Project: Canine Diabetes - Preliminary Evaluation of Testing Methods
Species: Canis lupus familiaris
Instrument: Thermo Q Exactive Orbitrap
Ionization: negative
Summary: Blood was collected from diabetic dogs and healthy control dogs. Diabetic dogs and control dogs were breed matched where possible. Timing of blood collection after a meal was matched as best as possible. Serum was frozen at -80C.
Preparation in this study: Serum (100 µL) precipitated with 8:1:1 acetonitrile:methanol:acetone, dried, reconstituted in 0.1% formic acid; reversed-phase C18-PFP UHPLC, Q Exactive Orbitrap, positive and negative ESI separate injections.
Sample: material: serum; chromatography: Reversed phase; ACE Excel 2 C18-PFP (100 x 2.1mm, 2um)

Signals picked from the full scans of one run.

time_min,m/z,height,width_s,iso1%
0.57,205.840,1.1e5,3,-
0.57,207.837,1.0e5,3,-
0.58,176.962,4.6e5,5,4
0.58,148.967,9.8e4,5,-
0.58,88.966,1.5e5,4,-
0.59,160.976,1.1e5,3,-
0.59,290.948,3.0e5,3,-
0.59,256.955,2.6e5,4,10
0.59,204.957,1.4e5,5,-
0.59,136.895,1.1e5,3,-
0.59,130.984,1.0e5,3,-
0.60,168.836,6.8e5,2,-
0.60,172.940,5.9e5,3,3
0.60,164.927,5.1e5,3,-
0.60,324.898,2.8e5,3,10
0.60,234.903,2.7e5,3,-
0.60,216.930,2.6e5,3,4
0.60,302.898,1.7e5,3,-
0.60,166.924,1.6e5,3,-
0.60,288.936,1.4e5,2,20
0.60,102.933,1.3e5,3,-
0.60,280.941,1.1e5,3,-
0.60,236.898,9.9e4,3,-
0.60,346.887,9.1e4,2,-
0.60,148.950,9.0e4,2,-
0.60,136.932,8.8e4,3,-
0.60,434.869,8.6e4,2,-
0.60,146.923,6.3e5,3,-
0.60,304.914,4.3e5,2,5
0.60,148.919,2.6e5,3,-
0.60,190.913,2.4e5,3,-
0.60,194.924,1.5e5,3,-
0.60,322.886,1.3e5,2,-
0.60,208.917,1.2e5,4,-
0.60,89.075,9.6e4,1,-
0.60,176.826,8.1e4,2,-
0.61,192.909,9.9e4,3,-
0.61,150.963,9.3e4,33,-
0.61,206.973,6.0e5,7,5
0.61,192.929,4.4e5,3,-
0.61,150.983,4.2e5,6,-
0.61,418.903,3.5e5,3,11
0.61,152.978,3.4e5,4,-
0.61,132.868,1.7e5,3,-
0.61,136.872,1.6e5,1,-
0.61,180.862,1.5e5,1,-
0.61,372.901,1.4e5,2,-
0.61,134.875,1.4e5,1,-
0.61,232.915,1.2e5,1,-
0.61,330.924,9.7e4,2,-
0.61,182.860,8.7e4,1,-
0.61,88.899,8.1e4,2,-
0.61,240.928,5.3e5,2,6
0.61,228.960,5.2e5,6,-
0.61,146.947,2.6e5,1,-
0.61,284.918,2.0e5,2,-
0.61,134.865,1.7e5,3,-
0.61,440.886,1.5e5,1,-
0.61,260.916,1.4e5,2,-
0.61,154.974,1.2e5,2,-
0.61,286.934,1.2e5,1,-
0.61,530.882,1.1e5,1,-
0.62,308.916,3.9e5,1,-
0.62,226.966,2.8e5,2,16
0.62,376.903,2.4e5,1,-
0.62,328.904,2.0e5,1,-
0.62,164.957,1.3e5,1,-
0.62,340.937,1.3e5,1,-
0.62,236.916,1.2e5,1,-
0.62,352.906,1.0e5,1,-
0.62,222.947,8.6e4,33,-
0.62,374.887,7.9e4,1,-
0.62,378.918,6.6e5,2,6
0.62,84.990,6.1e5,2,-
0.62,268.953,5.0e5,2,6
0.62,128.980,2.7e5,2,-
0.62,396.892,2.5e5,2,-
0.62,294.953,1.9e5,2,17
0.62,512.879,1.3e5,1,-
0.62,123.902,1.1e5,1,-
0.62,464.880,9.5e4,2,-
0.62,398.888,8.8e4,2,-
0.62,184.970,8.4e4,2,-
0.62,155.991,8.1e4,3,-
0.62,446.904,6.8e5,2,8
0.62,536.897,5.3e5,1,15
0.62,358.922,5.0e5,2,7
0.62,380.904,4.9e5,2,5
0.62,334.924,4.6e5,2,-
0.62,514.894,3.8e5,2,-
0.62,402.911,2.6e5,3,-
0.62,582.886,2.5e5,2,-
0.62,362.940,2.4e5,2,22
0.62,514.860,1.2e5,2,-
0.62,786.841,1.1e5,2,-
0.62,394.893,8.5e4,1,-
0.63,648.875,5.4e5,2,16
0.63,448.891,3.5e5,2,11
0.63,516.878,3.1e5,2,-
0.63,114.936,2.8e5,1,-
